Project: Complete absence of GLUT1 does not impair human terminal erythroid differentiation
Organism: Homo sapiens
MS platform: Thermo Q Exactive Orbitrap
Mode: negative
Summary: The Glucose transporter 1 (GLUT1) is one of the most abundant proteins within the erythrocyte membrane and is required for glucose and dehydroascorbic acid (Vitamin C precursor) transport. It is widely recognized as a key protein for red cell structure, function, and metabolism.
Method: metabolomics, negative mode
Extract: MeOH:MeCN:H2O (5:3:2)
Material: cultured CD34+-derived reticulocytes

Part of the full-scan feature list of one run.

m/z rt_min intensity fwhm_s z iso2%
158.8891 3.78 3.4e4 2 - -
374.8595 3.78 2.7e4 2 - -
240.0764 3.78 2.5e4 12 - -
125.8987 3.78 2.4e4 3 - -
166.8900 3.78 2.4e4 2 - -
163.8885 3.78 2.4e4 2 - -
299.0986 3.78 2.3e4 8 - -
133.0128 3.78 2.2e4 5 - -
202.9023 3.78 2.2e4 2 - -
140.9821 3.78 2.1e4 9 - -
99.9699 3.78 2.1e4 4 - -
204.9031 3.78 2.1e4 2 - -
141.9811 3.78 2.0e4 4 - -
294.8957 3.78 2.0e4 2 - -
174.8598 3.78 1.9e4 3 - -
132.9220 3.78 1.9e4 9 - -
242.8664 3.78 1.9e4 2 - -
74.9602 3.78 1.9e4 21 - -
256.9222 3.78 1.6e4 4 - -
265.1478 3.78 1.6e4 3 - -
434.8248 3.78 1.4e4 2 - -
134.9144 3.78 1.4e4 3 - -
350.2097 3.78 1.3e4 2 - -
166.0430 3.78 1.3e4 7 - -
164.8879 3.79 5.7e4 3 - -
164.8942 3.79 5.7e4 6 - -
158.8919 3.79 5.5e4 7 - -
340.7957 3.79 4.7e4 3 - -
436.1996 3.79 3.6e4 3 - -
337.7961 3.79 3.5e4 4 - -
314.8937 3.79 3.5e4 3 - -
334.7972 3.79 2.9e4 3 - -
460.2443 3.79 2.7e4 3 - -
299.0440 3.79 2.7e4 10 - -
177.9477 3.79 2.6e4 3 - -
173.9564 3.79 2.3e4 11 - -
346.0555 3.79 2.2e4 6 - -
452.1738 3.79 2.0e4 3 - -
336.7950 3.79 1.9e4 3 - -
221.0662 3.79 1.9e4 10 - -
220.9554 3.79 1.8e4 3 - -
342.7982 3.79 1.8e4 4 - -
306.8566 3.79 1.7e4 3 - -
182.8606 3.79 1.6e4 2 - -
309.8560 3.79 1.6e4 4 - -
271.2277 3.79 1.4e4 5 - -
256.8653 3.79 1.3e4 4 - -
320.0620 3.79 1.3e4 3 - -
78.9564 3.79 1.2e4 3 - -
372.8624 3.79 1.0e4 3 - -
262.8184 3.79 1.0e4 5 - -
441.2363 3.79 9.3e3 2 - -
478.1663 3.79 5.9e4 3 1 -
171.1379 3.79 4.4e4 5 - -
274.3526 3.79 2.7e4 6 - -
584.3565 3.79 2.5e4 4 - -
339.7960 3.79 2.5e4 4 - -
263.4750 3.79 2.2e4 2 - -
318.8577 3.79 2.0e4 5 - -
446.2286 3.79 2.0e4 3 - -
310.8547 3.79 1.9e4 3 - -
95.9786 3.79 1.7e4 8 - -
218.8516 3.79 1.7e4 9 - -
199.9528 3.79 1.7e4 11 - -
365.3098 3.79 1.6e4 7 - -
312.8977 3.79 1.4e4 5 - -
122.0233 3.79 1.2e4 12 - -
587.9785 3.79 1.0e4 3 - -
543.9437 3.79 8.0e3 7 - -
426.0219 3.80 3.5e4 12 - -
312.8559 3.80 1.7e4 4 - -
476.2191 3.80 1.5e4 3 - -
154.9738 3.80 1.5e4 9 - -
482.2144 3.80 1.3e4 2 - -
111.0072 3.81 2.2e4 11 - -
353.8267 3.81 9.5e3 7 - -
265.9551 3.81 9.3e3 6 - -
314.3357 3.82 5.7e4 7 - -
138.9091 3.82 3.4e4 20 - -
480.1825 3.82 1.3e4 3 - -
394.8671 3.82 1.2e4 11 - -
373.2967 3.82 1.0e4 7 - -
80.0101 3.82 7.8e3 8 - -
259.9201 3.82 7.1e3 7 - -
286.9337 3.82 4.4e4 9 - -
364.8768 3.82 1.8e4 8 - -
196.9093 3.82 1.8e4 12 - -
392.2570 3.82 1.7e4 3 - -
469.7459 3.82 1.7e4 8 - -
358.8370 3.82 1.4e4 6 - -
438.8042 3.82 1.1e4 5 - -
258.8814 3.82 1.1e4 6 - -
113.9502 3.82 9.0e3 7 - -
313.8437 3.82 8.7e3 7 - -
506.9913 3.82 8.4e3 10 - -
170.9775 3.82 6.8e3 6 - -
324.8896 3.82 6.7e3 6 - -
258.9207 3.83 3.1e4 10 - -
394.3017 3.83 2.6e4 8 - -
302.9075 3.83 2.6e4 8 - -
298.8647 3.83 1.9e4 7 - -
336.8982 3.83 1.5e4 10 - -
338.8476 3.83 1.4e4 7 - -
136.8972 3.83 1.4e4 9 - -
166.9824 3.83 1.1e4 9 - -
478.7902 3.83 9.2e3 6 - -
402.9946 3.83 8.0e3 8 - -
179.8591 3.83 6.6e3 6 - -
117.0542 3.83 5.5e3 18 - -
215.9931 3.83 5.4e3 4 - -
194.9389 3.83 5.2e3 11 - -
540.3300 3.83 5.0e3 3 - -
154.8831 3.84 1.9e4 10 - -
338.8931 3.84 1.6e4 8 - -
406.2724 3.84 1.3e4 5 - -
344.9180 3.84 9.4e3 5 - -
238.8352 3.84 8.4e3 12 - -
281.3604 3.84 7.5e3 5 - -
220.8865 3.84 6.7e3 8 - -
108.0201 3.84 6.3e3 5 - -
173.0080 3.84 5.4e3 7 - -
388.9444 3.84 4.1e3 4 - -
137.9948 3.85 1.8e4 8 - -
276.9313 3.85 1.6e4 10 - -
236.8867 3.85 1.6e4 12 - -
161.0991 3.85 1.5e4 9 - -
324.9194 3.85 1.1e4 6 - -
95.9841 3.85 1.1e4 7 - -
353.3212 3.85 8.6e3 3 - -
442.0167 3.85 8.5e3 6 - -
325.3265 3.85 8.2e3 7 - -
87.0184 3.85 4.5e3 4 - -
158.9240 3.85 3.3e4 9 - -
178.8832 3.85 2.6e4 10 - -
139.9742 3.85 1.4e4 7 - -
527.9702 3.85 1.3e4 14 - -
184.9846 3.85 1.3e4 8 - -
234.9132 3.85 9.9e3 7 - -
194.9456 3.85 7.9e3 8 - -
218.8978 3.85 7.6e3 6 - -
389.7798 3.85 7.3e3 6 - -
118.9501 3.85 7.1e3 17 - -
746.1382 3.85 6.7e3 9 - -
434.2851 3.85 6.2e3 3 - -
180.9510 3.85 6.0e3 7 - -
316.7788 3.85 5.9e3 6 - -
199.8501 3.85 5.7e3 8 - -
338.9884 3.85 5.6e3 11 - -
292.8365 3.85 5.3e3 8 - -
175.8877 3.85 5.2e3 12 - -
375.2933 3.85 5.1e3 6 - -
482.9609 3.85 4.1e3 8 - -
200.9424 3.86 1.6e4 9 - -
154.9271 3.86 1.5e4 14 - -
123.9791 3.86 1.3e4 10 - -
116.9580 3.86 8.6e3 9 - -
194.8762 3.86 6.4e3 10 - -
252.9238 3.86 6.1e3 6 - -
254.8094 3.86 5.8e3 7 - -
144.0441 3.86 5.7e3 11 - -
326.9164 3.86 5.5e3 5 - -
155.0701 3.86 5.5e3 8 - -
123.0073 3.86 3.9e3 8 - -
273.8828 3.87 1.7e4 7 - -
106.0395 3.87 1.3e4 6 - -
324.8767 3.87 8.5e3 10 - -
260.9098 3.87 6.0e3 6 - -
199.9460 3.87 5.3e3 5 - -
134.9241 3.87 5.1e3 9 - -
158.0810 3.87 3.9e3 6 - -
198.9534 3.88 4.5e4 11 - -
178.9716 3.88 1.6e4 16 - -
274.8719 3.88 1.4e4 7 - -
197.8941 3.88 1.0e4 6 - -
257.9244 3.88 7.5e3 9 - -
216.9278 3.88 6.6e3 10 - -
275.9348 3.88 5.3e3 7 - -
122.0314 3.88 5.2e3 9 - -
180.9299 3.88 4.9e3 6 - -
100.9244 3.88 4.6e3 9 - -
138.9861 3.88 4.4e3 10 - -
294.8308 3.89 4.7e4 12 - -
156.9198 3.89 3.3e4 21 - -
256.9019 3.89 2.4e4 11 - -
118.9312 3.89 2.0e4 7 - -
150.8882 3.89 1.6e4 13 - -
197.9570 3.89 1.3e4 10 - -
222.8711 3.89 8.9e3 15 - -
103.0385 3.89 7.0e3 4 - -
296.8199 3.89 6.7e3 7 - -
350.8603 3.89 5.9e3 7 - -
254.8646 3.89 5.1e3 7 - -
521.9828 3.89 4.6e3 6 - -
112.0388 3.89 4.6e3 7 - -
110.0232 3.89 4.4e3 6 - -
298.8430 3.89 4.1e3 8 - -
278.9203 3.89 4.1e3 6 - -
206.8500 3.89 3.9e3 6 - -
130.0940 3.89 3.8e3 5 - -
655.1587 3.89 3.6e3 16 - -
212.8487 3.90 8.2e3 5 - -
210.8479 3.90 5.9e3 5 - -
276.8613 3.90 8.5e3 8 - -
236.9025 3.90 7.4e3 9 - -
257.8461 3.90 4.6e3 8 - -
334.8234 3.90 3.4e3 5 - -
295.8307 3.91 1.5e4 10 - -
296.8284 3.91 7.0e3 9 - -
196.9281 3.91 4.4e3 9 - -
380.8287 3.91 3.0e3 5 - -
88.0024 3.91 2.7e3 4 - -
396.8651 3.93 2.8e3 4 - -
307.0649 3.94 2.8e3 6 - -
127.0134 3.94 2.7e3 3 - -
159.9379 3.95 3.7e3 12 - -
120.8952 3.95 3.3e3 4 - -
156.9293 3.95 3.1e3 6 - -
198.9170 3.96 1.1e4 14 - -
262.8525 3.96 3.2e3 6 - -
640.1284 3.96 2.6e3 4 - -
256.8460 3.97 1.6e4 18 - -
320.8612 3.97 5.7e3 12 - -
280.9571 3.97 4.7e3 10 - -
180.8893 3.97 3.5e3 6 - -
206.9667 3.97 3.1e3 7 - -
220.9356 3.97 2.9e3 10 - -
180.9741 3.97 2.9e3 3 - -
284.8005 3.97 2.7e3 5 - -
256.9128 3.97 2.7e3 5 - -
278.1841 3.97 2.3e3 5 - -
266.9415 3.97 5.0e3 5 - -
448.0036 3.97 4.2e3 7 - -
278.8840 3.97 3.6e3 8 - -
137.0342 3.97 3.4e3 6 - -
139.9093 3.98 5.0e3 6 - -
157.9200 3.98 4.3e3 14 - -
144.9221 3.98 3.1e3 16 - -
278.8279 3.98 3.1e3 9 - -
166.9352 3.98 2.9e3 12 - -
185.1536 3.98 2.3e3 4 - -
184.9149 3.99 8.3e3 13 - -
549.9520 3.99 3.4e3 9 - -
462.1163 3.99 3.4e3 9 - -
162.8871 3.99 2.2e3 4 - -
196.8682 4.00 8.8e3 9 - -
129.0178 4.00 2.6e3 16 - -
318.8898 4.00 2.6e3 5 - -
146.9646 4.01 1.4e4 18 - -
326.9085 4.01 7.9e3 13 - -
186.9380 4.01 6.2e3 11 - -
260.8482 4.01 4.6e3 9 - -
302.9162 4.01 4.5e3 7 - -
221.9130 4.01 3.5e3 5 - -
186.9284 4.01 3.2e3 8 - -
266.9051 4.01 3.0e3 9 - -
158.9429 4.01 2.3e3 7 - -
206.8971 4.02 3.1e4 11 - -
220.9129 4.02 2.3e4 10 - -
178.9329 4.02 9.6e3 9 - -
248.9390 4.02 8.7e3 13 - -
288.9008 4.02 7.3e3 11 - -
198.9306 4.02 6.8e3 16 - -
182.9876 4.02 6.8e3 10 - -
240.9452 4.02 6.6e3 23 - -
304.9397 4.02 6.4e3 7 - -
200.9537 4.02 6.3e3 11 - -
326.8776 4.02 4.8e3 5 - -
198.8915 4.02 4.3e3 10 - -
210.9174 4.02 4.3e3 10 - -
238.8844 4.02 3.3e3 8 - -
198.8652 4.02 3.2e3 8 - -
350.8386 4.02 2.9e3 8 - -
178.9783 4.02 2.5e3 14 - -
246.9808 4.03 3.2e4 8 - -
166.9926 4.03 2.8e4 9 - -
286.9735 4.03 1.7e4 8 - -
222.9361 4.03 1.6e4 8 - -
208.9203 4.03 1.2e4 12 - -
220.9439 4.03 1.2e4 11 - -
262.9289 4.03 9.6e3 10 - -
143.9901 4.03 9.6e3 9 - -
268.9421 4.03 8.7e3 9 - -
260.9054 4.03 8.5e3 9 - -
308.9157 4.03 8.2e3 9 - -
108.0052 4.03 7.9e3 6 - -
164.9769 4.03 7.3e3 9 - -
282.9576 4.03 6.3e3 8 - -
150.9612 4.03 5.2e3 11 - -
444.8936 4.03 4.9e3 7 - -
368.9764 4.03 4.7e3 7 - -
156.9638 4.03 4.4e3 5 - -
142.9948 4.03 3.7e3 6 - -
142.9480 4.03 3.6e3 7 - -
121.9425 4.03 3.4e3 11 - -
262.8716 4.03 3.2e3 11 - -
264.8558 4.03 3.0e3 8 - -
288.8874 4.03 3.0e3 9 - -
224.8945 4.03 2.8e3 11 - -
342.8534 4.03 2.5e3 10 - -
747.1365 4.03 2.5e3 3 - -
350.9448 4.03 2.5e3 10 - -
179.9021 4.03 2.2e3 10 - -
671.0988 4.03 2.2e3 5 - -
436.9065 4.03 2.1e3 9 - -
328.8925 4.03 1.6e3 11 - -
190.9540 4.03 6.0e4 11 - -
99.0048 4.03 5.7e4 9 - -
232.9650 4.03 4.8e4 10 - -
228.9312 4.03 4.2e4 9 - -
116.9710 4.03 3.8e4 9 - -
102.9552 4.03 3.7e4 13 - -
188.9383 4.03 2.5e4 8 - -
270.9422 4.03 2.5e4 8 - -
164.9559 4.03 2.5e4 19 - -
256.9264 4.03 2.5e4 9 - -
181.0084 4.03 2.3e4 9 - -
272.9579 4.03 2.2e4 10 - -
180.9251 4.03 2.1e4 9 - -
100.9840 4.03 2.0e4 11 - -
310.9348 4.03 2.0e4 9 - -
204.9124 4.03 1.8e4 9 - -
152.9769 4.03 1.7e4 11 - -
334.8960 4.03 1.6e4 6 - -
106.0395 4.03 1.6e4 14 - -
176.9826 4.03 1.6e4 14 - -
244.9053 4.03 1.5e4 8 - -
104.9523 4.03 1.4e4 11 - -
134.9717 4.03 1.4e4 17 - -
160.9343 4.03 1.3e4 10 - -
296.9190 4.03 1.3e4 10 - -
244.8743 4.03 1.3e4 9 - -
294.9033 4.03 1.2e4 7 - -
376.9064 4.03 1.1e4 8 - -
352.9453 4.03 1.0e4 8 - -
272.9005 4.03 1.0e4 8 - -
286.8903 4.03 1.0e4 8 - -
122.9661 4.03 9.9e3 8 - -
310.8774 4.03 8.9e3 7 - -
246.8975 4.03 8.7e3 8 - -
286.9163 4.03 8.7e3 9 - -
328.9841 4.03 8.2e3 7 - -
244.9629 4.03 7.8e3 11 - -
290.9241 4.03 7.7e3 8 - -
354.9608 4.03 6.4e3 8 - -
246.8902 4.03 6.2e3 9 - -
194.9877 4.03 6.1e3 11 - -
224.9331 4.03 5.9e3 7 - -
288.9318 4.03 5.7e3 8 - -
248.9965 4.03 5.3e3 9 - -
392.8808 4.03 5.1e3 6 - -
101.9793 4.03 5.0e3 9 - -
236.8610 4.03 4.9e3 10 - -
284.8671 4.03 4.9e3 9 - -
312.8930 4.03 4.8e3 9 - -
340.9451 4.03 4.7e3 8 - -
396.9712 4.03 4.4e3 8 - -
328.9009 4.03 4.4e3 8 - -
234.9234 4.03 4.3e3 13 - -
138.9975 4.03 4.3e3 5 - -
312.8620 4.03 4.0e3 8 - -
330.9424 4.03 3.8e3 8 - -
314.8853 4.03 3.7e3 8 - -
223.0194 4.03 3.7e3 10 - -
378.8645 4.03 3.7e3 5 - -
144.9741 4.03 3.6e3 8 - -
316.9263 4.03 3.4e3 4 - -
458.9095 4.03 3.4e3 7 - -
402.8831 4.03 3.3e3 8 - -
248.8945 4.03 3.2e3 11 - -
234.9807 4.03 3.1e3 10 - -
416.8418 4.03 3.1e3 7 - -
316.9841 4.03 3.1e3 9 - -
372.9267 4.03 3.0e3 9 - -
302.8642 4.03 2.9e3 8 - -
434.9482 4.03 2.7e3 6 - -
364.9063 4.03 2.5e3 7 - -
667.1408 4.03 2.5e3 7 - -
482.8703 4.03 2.4e3 9 - -
396.8883 4.03 2.4e3 5 - -
264.8873 4.03 2.2e3 6 - -
300.8415 4.03 2.1e3 5 - -
162.9668 4.04 1.8e4 23 - -
178.9019 4.04 1.7e4 10 - -
129.9744 4.04 9.6e3 12 - -
248.9132 4.04 7.8e3 11 - -
220.9181 4.04 7.2e3 8 - -
350.8698 4.04 7.1e3 6 - -
209.0035 4.04 6.5e3 9 - -
182.9222 4.04 6.4e3 10 - -
352.8626 4.04 5.4e3 7 - -
344.9315 4.04 5.2e3 8 - -
420.9327 4.04 5.1e3 9 - -
368.8931 4.04 4.9e3 5 - -
302.9475 4.04 4.4e3 7 - -
291.0073 4.04 4.0e3 6 - -
264.9261 4.04 4.0e3 6 - -
276.9914 4.04 3.9e3 7 - -
164.9628 4.04 3.4e3 12 - -
128.9791 4.04 3.3e3 6 - -
394.8959 4.04 3.1e3 9 - -
